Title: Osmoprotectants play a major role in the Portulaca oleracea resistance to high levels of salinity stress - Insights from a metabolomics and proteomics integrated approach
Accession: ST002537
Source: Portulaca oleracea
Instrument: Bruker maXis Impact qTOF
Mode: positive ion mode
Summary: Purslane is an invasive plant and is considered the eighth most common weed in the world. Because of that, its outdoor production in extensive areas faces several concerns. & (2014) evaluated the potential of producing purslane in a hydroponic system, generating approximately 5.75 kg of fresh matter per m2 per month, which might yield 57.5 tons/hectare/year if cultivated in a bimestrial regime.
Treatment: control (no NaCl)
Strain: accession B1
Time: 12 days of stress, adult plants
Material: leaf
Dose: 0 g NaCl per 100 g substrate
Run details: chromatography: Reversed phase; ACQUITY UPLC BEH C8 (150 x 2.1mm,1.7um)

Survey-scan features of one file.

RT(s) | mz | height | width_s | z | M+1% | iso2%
1079 | 739.875 | 8.9e2 | 9 | - | - | -
1079 | 642.805 | 7.8e2 | 12 | - | - | -
1079 | 825.828 | 1.6e3 | 18 | 1 | 47 | -
1079 | 297.243 | 1.2e3 | 37 | - | - | -
1079 | 654.335 | 8.3e2 | 4 | - | - | -
1080 | 367.115 | 1.2e3 | 34 | - | - | -
1080 | 681.496 | 1.2e3 | 37 | - | - | -
1080 | 758.554 | 9.8e2 | 12 | - | - | -
1080 | 981.828 | 8.6e2 | 19 | - | - | -
1080 | 377.327 | 8.2e2 | 6 | - | - | -
1080 | 900.803 | 8.0e2 | 10 | - | - | -
1080 | 417.266 | 7.9e2 | 5 | - | - | -
1080 | 960.900 | 1.5e3 | 19 | - | - | -
1080 | 864.804 | 1.1e3 | 9 | - | - | -
1080 | 1042.251 | 9.7e2 | 14 | - | - | -
1080 | 973.768 | 9.6e2 | 5 | 1 | 85 | -
1080 | 438.381 | 9.2e2 | 14 | - | - | -
1081 | 358.370 | 1.1e3 | 15 | - | - | -
1081 | 955.691 | 9.9e2 | 9 | - | - | -
1081 | 482.407 | 9.5e2 | 26 | - | - | -
1081 | 752.040 | 9.3e2 | 4 | - | - | -
1081 | 522.599 | 9.1e2 | 8 | - | - | -
1081 | 739.207 | 9.0e2 | 9 | - | - | -
1081 | 952.837 | 1.7e3 | 12 | - | - | -
1081 | 666.715 | 1.3e3 | 14 | - | - | -
1081 | 681.164 | 9.0e2 | 4 | - | - | -
1082 | 1041.750 | 8.4e2 | 4 | - | - | -
1082 | 388.256 | 8.0e2 | 6 | - | - | -
1082 | 436.279 | 1.6e3 | 5 | - | - | -
1082 | 780.559 | 1.4e3 | 13 | - | - | -
1082 | 855.959 | 7.9e2 | 12 | - | - | -
1083 | 836.279 | 1.1e3 | 13 | 2 | 71 | -
1083 | 1012.732 | 9.4e2 | 5 | - | - | -
1083 | 871.721 | 9.3e2 | 11 | - | - | -
1083 | 344.228 | 8.3e2 | 6 | - | - | -
1083 | 777.903 | 1.1e3 | 6 | - | - | -
1083 | 839.792 | 9.3e2 | 18 | - | - | -
1083 | 984.210 | 8.9e2 | 9 | - | - | -
1083 | 657.598 | 8.0e2 | 5 | - | - | -
1084 | 739.541 | 9.6e2 | 8 | 3 | 70 | -
1084 | 1007.846 | 8.7e2 | 18 | - | - | -
1084 | 778.568 | 8.8e2 | 4 | - | - | -
1084 | 955.189 | 8.7e2 | 15 | - | - | -
1084 | 836.613 | 8.6e2 | 6 | - | - | -
1085 | 986.913 | 1.5e3 | 14 | 1 | 60 | -
1085 | 1521.978 | 9.9e2 | 18 | - | - | -
1085 | 470.335 | 1.1e3 | 47 | - | - | -
1085 | 1008.847 | 8.1e2 | 12 | - | - | -
1085 | 822.757 | 7.6e2 | 8 | - | - | -
1086 | 424.898 | 9.2e2 | 15 | - | - | -
1086 | 954.690 | 8.4e2 | 7 | - | - | -
1086 | 778.235 | 8.2e2 | 14 | - | - | -
1086 | 297.880 | 8.1e2 | 6 | - | - | -
1086 | 654.333 | 8.4e2 | 7 | - | - | -
1087 | 809.580 | 9.2e2 | 30 | - | - | -
1087 | 395.368 | 1.3e3 | 6 | - | - | -
1087 | 1013.228 | 8.4e2 | 10 | - | - | -
1087 | 485.816 | 8.2e2 | 2 | - | - | -
1087 | 336.930 | 7.6e2 | 3 | - | - | -
1087 | 482.408 | 7.6e2 | 16 | - | - | -
1088 | 791.750 | 1.4e3 | 14 | - | - | -
1089 | 897.146 | 9.4e2 | 6 | - | - | -
1089 | 970.773 | 9.4e2 | 13 | - | - | -
1090 | 378.901 | 1.2e3 | 6 | - | - | -
1090 | 985.745 | 1.1e3 | 24 | - | - | -
1090 | 864.805 | 1.1e3 | 12 | - | - | -
1090 | 859.717 | 9.2e2 | 15 | - | - | -
1091 | 811.677 | 1.3e3 | 15 | 1 | 76 | -
1091 | 587.361 | 8.9e2 | 26 | - | - | -
1091 | 468.391 | 8.6e2 | 3 | - | - | -
1091 | 759.224 | 8.4e2 | 3 | - | - | -
1092 | 797.914 | 1.1e3 | 5 | - | - | -
1092 | 705.640 | 1.1e3 | 20 | - | - | -
1093 | 923.015 | 1.3e3 | 147 | - | - | -
1093 | 969.771 | 1.4e3 | 19 | - | - | -
1093 | 430.246 | 1.4e3 | 27 | - | - | -
1093 | 304.898 | 1.2e3 | 40 | - | - | -
1093 | 691.581 | 8.6e2 | 3 | - | - | -
1093 | 379.014 | 8.2e2 | 6 | - | - | -
1094 | 710.596 | 8.6e2 | 12 | - | - | -
1094 | 430.915 | 9.9e2 | 19 | - | - | -
1095 | 293.177 | 9.0e2 | 6 | - | - | -
1095 | 438.380 | 8.3e2 | 6 | - | - | -
1097 | 368.885 | 9.6e2 | 29 | - | - | -
1097 | 469.802 | 8.8e2 | 7 | - | - | -
1097 | 709.592 | 1.3e3 | 15 | - | - | -
1099 | 316.871 | 9.6e2 | 18 | - | - | -
1099 | 513.845 | 1.6e3 | 3 | - | - | -
1099 | 379.014 | 1.4e3 | 3 | - | - | -
1099 | 470.810 | 1.2e3 | 3 | - | - | -
1099 | 293.175 | 9.5e2 | 3 | - | - | -
1099 | 471.870 | 9.4e2 | 8 | - | - | -
1099 | 299.876 | 7.6e2 | 6 | - | - | -
1100 | 485.812 | 1.2e3 | 5 | - | - | -
1100 | 727.573 | 1.0e3 | 13 | - | - | -
1100 | 986.748 | 9.9e2 | 12 | - | - | -
1103 | 300.897 | 1.7e3 | 22 | - | - | -
1103 | 623.033 | 9.8e2 | 19 | - | - | -
1104 | 492.841 | 9.7e2 | 10 | - | - | -
1105 | 336.968 | 7.7e2 | 4 | - | - | -
1106 | 356.911 | 8.1e2 | 4 | - | - | -
1106 | 469.803 | 9.1e2 | 7 | - | - | -
1107 | 316.872 | 1.0e3 | 6 | - | - | -
1107 | 322.951 | 9.4e2 | 4 | - | - | -
1107 | 428.800 | 8.5e2 | 9 | - | - | -
1107 | 928.837 | 8.6e2 | 19 | - | - | -
1109 | 339.346 | 8.4e2 | 8 | - | - | -
1110 | 523.866 | 1.3e3 | 22 | - | - | -
1110 | 322.828 | 1.1e3 | 22 | - | - | -
1110 | 471.870 | 1.0e3 | 10 | - | - | -
1110 | 430.246 | 8.8e2 | 16 | - | - | -
1110 | 426.804 | 8.3e2 | 15 | - | - | -
1111 | 297.879 | 1.3e3 | 40 | - | - | -
1111 | 345.135 | 9.6e2 | 12 | - | - | -
1112 | 404.822 | 1.0e3 | 13 | - | - | -
1112 | 654.336 | 7.7e2 | 7 | - | - | -
1112 | 310.916 | 7.6e2 | 8 | - | - | -
1116 | 473.830 | 1.0e3 | 3 | - | - | -
1118 | 1521.981 | 1.1e3 | 5 | - | - | -
1118 | 322.916 | 9.6e2 | 7 | - | - | -
1118 | 300.846 | 7.6e2 | 4 | - | - | -
1119 | 284.959 | 9.8e2 | 13 | - | - | -
1119 | 492.840 | 7.9e2 | 8 | - | - | -
1120 | 306.143 | 9.5e2 | 9 | - | - | -
1122 | 371.229 | 8.3e2 | 10 | - | - | -
1124 | 345.137 | 8.2e2 | 8 | - | - | -
1124 | 634.839 | 8.0e2 | 5 | - | - | -
1127 | 531.855 | 1.0e3 | 12 | - | - | -
1127 | 521.774 | 8.1e2 | 3 | - | - | -
1129 | 492.842 | 9.8e2 | 7 | - | - | -
1129 | 381.298 | 7.9e2 | 5 | - | - | -
1129 | 306.895 | 7.8e2 | 9 | - | - | -
1130 | 513.845 | 8.2e2 | 10 | - | - | -
1130 | 430.855 | 8.0e2 | 4 | - | - | -
1130 | 495.835 | 1.2e3 | 111 | - | - | -
1131 | 409.384 | 8.0e2 | 4 | - | - | -
1133 | 393.299 | 7.9e2 | 4 | - | - | -
1135 | 300.895 | 1.0e3 | 3 | - | - | -
1136 | 340.261 | 8.2e2 | 8 | - | - | -
1136 | 510.851 | 9.2e2 | 3 | - | - | -
1138 | 419.318 | 7.6e2 | 7 | - | - | -
1138 | 362.929 | 9.6e2 | 8 | - | - | -
1138 | 531.854 | 7.8e2 | 4 | - | - | -
1139 | 322.916 | 1.2e3 | 18 | - | - | -
1140 | 315.158 | 1.2e3 | 10 | - | - | -
1140 | 300.896 | 9.1e2 | 4 | - | - | -
1140 | 345.136 | 8.5e2 | 3 | - | - | -
1140 | 371.231 | 7.8e2 | 3 | - | - | -
1141 | 300.898 | 1.2e3 | 30 | - | - | -
1141 | 306.854 | 1.1e3 | 12 | - | - | -
1142 | 294.880 | 1.3e3 | 42 | - | - | -
1142 | 1521.970 | 8.4e2 | 3 | - | - | -
1144 | 923.016 | 7.6e2 | 39 | - | - | -
1147 | 438.382 | 9.5e2 | 3 | - | - | -
1148 | 362.867 | 1.3e3 | 20 | - | - | -
1148 | 297.243 | 8.0e2 | 19 | - | - | -
1148 | 372.321 | 9.4e2 | 21 | - | - | -
1149 | 293.176 | 1.5e3 | 91 | - | - | -
1149 | 344.229 | 1.1e3 | 47 | - | - | -
1151 | 315.157 | 9.6e2 | 3 | - | - | -
1151 | 406.331 | 9.0e2 | 4 | - | - | -
1151 | 306.143 | 8.4e2 | 15 | - | - | -
1152 | 345.136 | 9.5e2 | 5 | - | - | -
1156 | 306.855 | 9.1e2 | 6 | - | - | -
1156 | 473.831 | 1.2e3 | 68 | - | - | -
1157 | 477.826 | 8.3e2 | 2 | - | - | -
1158 | 353.268 | 8.5e2 | 9 | - | - | -
1159 | 297.880 | 1.1e3 | 27 | - | - | -
1161 | 362.868 | 9.7e2 | 46 | - | - | -
1161 | 327.079 | 8.4e2 | 7 | - | - | -
1163 | 453.786 | 1.5e3 | 11 | - | - | -
1163 | 586.362 | 1.2e3 | 8 | - | - | -
1163 | 294.880 | 9.2e2 | 16 | - | - | -
1164 | 371.230 | 7.7e2 | 7 | - | - | -
1166 | 482.407 | 1.1e3 | 35 | - | - | -
1167 | 306.895 | 1.0e3 | 44 | - | - | -
1167 | 325.203 | 7.9e2 | 5 | - | - | -
1168 | 306.855 | 8.2e2 | 12 | - | - | -
1169 | 359.317 | 1.1e3 | 9 | - | - | -
1169 | 353.267 | 8.8e2 | 4 | - | - | -
1169 | 1521.973 | 8.2e2 | 13 | - | - | -
1170 | 388.256 | 1.2e3 | 61 | - | - | -
1172 | 297.880 | 1.4e3 | 22 | - | - | -
1172 | 339.346 | 1.2e3 | 11 | - | - | -
1173 | 345.144 | 8.3e2 | 9 | - | - | -
1174 | 923.015 | 9.0e2 | 6 | - | - | -
1174 | 315.157 | 8.9e2 | 3 | - | - | -
1175 | 468.392 | 8.5e2 | 2 | - | - | -
1176 | 548.405 | 8.1e2 | 18 | - | - | -
1176 | 371.230 | 8.3e2 | 13 | - | - | -
1179 | 353.269 | 7.8e2 | 7 | - | - | -
1179 | 306.895 | 1.0e3 | 18 | - | - | -
1180 | 322.916 | 1.1e3 | 32 | - | - | -
1180 | 492.843 | 8.3e2 | 5 | - | - | -
1181 | 431.243 | 9.7e2 | 19 | - | - | -
1181 | 654.335 | 8.6e2 | 18 | - | - | -
1181 | 300.897 | 9.1e2 | 5 | - | - | -
1182 | 294.880 | 8.2e2 | 20 | - | - | -
1184 | 432.282 | 9.2e2 | 6 | - | - | -
1185 | 377.328 | 8.6e2 | 5 | - | - | -
